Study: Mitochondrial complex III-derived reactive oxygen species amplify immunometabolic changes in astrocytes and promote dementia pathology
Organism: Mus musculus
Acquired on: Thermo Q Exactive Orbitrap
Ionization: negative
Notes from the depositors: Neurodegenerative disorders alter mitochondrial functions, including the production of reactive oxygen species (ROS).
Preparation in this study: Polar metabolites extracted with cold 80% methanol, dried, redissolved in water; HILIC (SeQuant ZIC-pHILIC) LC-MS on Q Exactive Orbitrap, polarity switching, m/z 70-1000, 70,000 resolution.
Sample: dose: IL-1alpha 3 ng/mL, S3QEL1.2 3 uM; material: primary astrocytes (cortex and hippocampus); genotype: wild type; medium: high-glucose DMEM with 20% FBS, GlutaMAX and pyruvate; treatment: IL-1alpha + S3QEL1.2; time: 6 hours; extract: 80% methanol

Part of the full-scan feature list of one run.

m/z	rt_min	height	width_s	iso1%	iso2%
189.051	12.52	1.2e5	12	-	-
635.745	12.52	5.9e4	8	-	-
135.045	12.54	4.0e5	408	-	-
96.976	12.54	2.9e5	10	-	-
140.035	12.54	2.5e5	111	-	-
181.072	12.54	2.1e5	24	-	-
99.020	12.54	2.1e5	314	-	-
164.035	12.54	5.6e4	7	-	-
162.041	12.54	5.1e4	18	-	-
164.071	12.56	1.6e5	170	-	-
157.014	12.56	1.1e5	6	-	-
145.050	12.58	2.0e5	302	-	-
117.056	12.58	1.1e5	10	-	-
296.894	12.58	9.3e4	7	-	-
236.902	12.60	2.3e5	19	-	-
634.744	12.60	1.9e5	12	-	-
316.868	12.60	1.4e5	17	-	-
109.041	12.60	1.2e5	305	-	-
185.082	12.60	8.3e4	11	-	-
159.965	12.60	4.6e4	10	-	-
134.025	12.60	3.2e4	18	-	-
125.024	12.62	4.0e5	122	-	-
255.233	12.62	1.7e5	308	-	-
94.030	12.62	1.1e5	10	-	-
179.035	12.62	8.0e4	7	-	-
194.876	12.64	3.2e5	10	-	-
97.974	12.64	3.0e5	9	-	-
96.945	12.64	2.9e5	12	-	-
397.889	12.64	2.4e5	28	-	-
99.009	12.64	2.0e5	240	-	-
153.030	12.64	1.4e5	301	-	-
135.031	12.64	7.5e4	9	-	-
72.009	12.64	3.1e4	7	-	-
111.020	12.66	2.9e5	308	-	-
496.862	12.66	2.7e5	32	-	-
146.025	12.66	1.7e5	304	-	-
176.874	12.66	1.1e5	12	-	-
791.319	12.66	9.7e4	6	-	-
127.004	12.66	9.6e4	11	-	-
192.023	12.66	7.0e4	16	-	-
96.982	12.66	6.3e4	15	-	-
178.051	12.66	6.0e4	17	-	-
194.874	12.68	2.9e5	9	-	-
534.804	12.68	2.3e5	30	-	-
105.019	12.68	1.6e5	298	-	-
436.827	12.68	1.6e5	39	-	-
110.025	12.68	1.2e5	305	-	-
495.866	12.68	9.0e4	12	-	-
129.030	12.68	7.8e4	6	-	-
261.028	12.68	7.3e4	9	-	-
184.061	12.68	6.6e4	31	-	-
156.066	12.68	6.4e4	308	-	-
155.021	12.68	3.5e4	11	-	-
207.051	12.70	1.1e5	236	-	-
115.015	12.70	1.0e5	305	-	-
432.856	12.70	9.0e4	33	-	-
117.056	12.70	8.4e4	296	-	-
454.976	12.70	7.5e4	17	-	-
138.031	12.70	7.3e4	38	-	-
300.909	12.70	6.4e4	12	-	-
171.103	12.70	6.4e4	17	-	-
142.014	12.70	6.1e4	7	-	-
171.006	12.70	5.8e4	12	-	-
282.962	12.70	5.7e4	15	-	-
478.921	12.70	5.6e4	9	-	-
97.976	12.70	5.0e4	9	-	-
166.993	12.72	1.9e5	304	-	-
279.566	12.72	1.2e5	16	-	-
96.009	12.72	7.6e4	294	-	-
474.812	12.72	6.4e4	12	-	-
198.959	12.72	6.1e4	24	-	-
154.051	12.72	6.0e4	293	-	-
232.902	12.72	5.3e4	17	-	-
143.054	12.72	4.5e4	19	-	-
387.092	12.74	2.9e5	11	19	-
560.139	12.74	1.5e5	15	-	-
102.056	12.74	1.0e5	297	-	-
260.025	12.74	8.3e4	16	-	-
152.035	12.74	7.6e4	30	-	-
100.040	12.74	6.0e4	7	-	-
485.069	12.74	4.7e4	10	-	-
101.061	12.74	4.5e4	9	-	-
262.093	12.74	4.4e4	10	-	-
133.014	12.76	3.3e5	5	-	-
193.953	12.76	2.2e5	16	-	-
172.025	12.76	1.4e5	14	-	-
94.990	12.76	8.5e4	30	-	-
143.108	12.76	7.5e4	307	-	-
96.978	12.76	6.1e4	10	-	-
124.051	12.76	6.1e4	16	-	-
217.030	12.76	3.9e4	21	-	-
180.066	12.76	3.8e4	17	-	-
178.884	12.78	1.9e5	31	-	-
261.001	12.78	1.7e5	14	-	-
191.056	12.78	1.2e5	135	-	-
90.028	12.78	1.1e5	310	-	-
86.025	12.78	8.9e4	165	-	-
804.787	12.78	6.1e4	10	-	-
271.105	12.78	5.0e4	11	-	-
148.044	12.78	4.7e4	10	-	-
